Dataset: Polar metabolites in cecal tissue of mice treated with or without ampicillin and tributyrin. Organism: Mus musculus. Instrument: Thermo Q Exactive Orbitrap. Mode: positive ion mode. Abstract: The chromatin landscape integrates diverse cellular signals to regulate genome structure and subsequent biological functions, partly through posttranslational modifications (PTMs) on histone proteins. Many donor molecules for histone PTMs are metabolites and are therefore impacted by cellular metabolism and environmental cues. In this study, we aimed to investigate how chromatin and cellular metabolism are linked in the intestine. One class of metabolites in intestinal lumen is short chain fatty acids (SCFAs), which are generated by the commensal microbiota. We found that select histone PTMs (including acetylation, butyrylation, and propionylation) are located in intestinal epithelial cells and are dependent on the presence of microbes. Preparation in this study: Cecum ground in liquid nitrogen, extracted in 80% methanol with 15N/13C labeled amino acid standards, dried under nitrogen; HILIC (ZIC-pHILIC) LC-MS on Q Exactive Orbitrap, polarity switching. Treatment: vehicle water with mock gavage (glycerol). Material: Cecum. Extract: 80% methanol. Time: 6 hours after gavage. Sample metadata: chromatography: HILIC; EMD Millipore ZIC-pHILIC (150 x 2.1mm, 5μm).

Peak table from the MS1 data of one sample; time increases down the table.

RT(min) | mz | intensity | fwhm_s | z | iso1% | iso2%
12.62 | 252.144 | 9.5e4 | 18 | - | - | -
12.62 | 137.065 | 4.9e4 | 35 | - | - | -
12.62 | 126.055 | 4.7e4 | 43 | - | - | -
12.62 | 246.134 | 4.4e4 | 20 | - | - | -
12.62 | 150.001 | 4.1e4 | 47 | - | - | -
12.62 | 141.091 | 3.6e4 | 69 | - | - | -
12.62 | 278.223 | 3.5e4 | 39 | - | - | -
12.65 | 155.010 | 7.8e4 | 16 | - | - | -
12.65 | 295.165 | 7.0e4 | 16 | - | - | -
12.65 | 81.045 | 6.4e4 | 20 | - | - | -
12.65 | 260.149 | 5.6e4 | 14 | - | - | -
12.65 | 279.047 | 4.7e4 | 22 | - | - | -
12.65 | 225.112 | 4.7e4 | 16 | - | - | -
12.65 | 165.112 | 3.5e4 | 61 | - | - | -
12.68 | 100.076 | 4.5e5 | 10 | - | - | -
12.68 | 243.123 | 8.1e4 | 16 | - | - | -
12.68 | 92.070 | 6.8e4 | 26 | - | - | -
12.72 | 100.039 | 1.3e5 | 32 | - | - | -
12.72 | 263.074 | 9.5e4 | 22 | - | - | -
12.75 | 174.087 | 1.8e5 | 20 | - | - | -
12.75 | 220.118 | 9.7e4 | 18 | - | - | -
12.75 | 226.180 | 7.3e4 | 37 | - | - | -
12.75 | 209.069 | 6.4e4 | 22 | - | - | -
12.75 | 378.133 | 5.0e4 | 14 | - | - | -
12.75 | 277.095 | 5.0e4 | 26 | - | - | -
12.75 | 118.050 | 4.6e4 | 28 | - | - | -
12.75 | 236.073 | 4.5e4 | 24 | - | - | -
12.75 | 292.103 | 4.4e4 | 10 | - | - | -
12.78 | 206.102 | 4.0e4 | 14 | - | - | -
12.78 | 135.084 | 3.9e4 | 20 | - | - | -
12.82 | 147.076 | 1.5e5 | 37 | - | - | -
12.82 | 101.115 | 6.8e4 | 37 | - | - | -
12.82 | 216.066 | 5.7e4 | 20 | - | - | -
12.82 | 229.118 | 4.8e4 | 14 | - | - | -
12.82 | 147.092 | 3.6e4 | 10 | - | - | -
12.82 | 126.077 | 3.6e4 | 71 | - | - | -
12.82 | 206.139 | 3.5e4 | 12 | - | - | -
12.82 | 214.180 | 3.4e4 | 45 | - | - | -
12.85 | 74.071 | 1.6e5 | 21 | - | - | -
12.85 | 191.164 | 1.5e5 | 108 | - | - | -
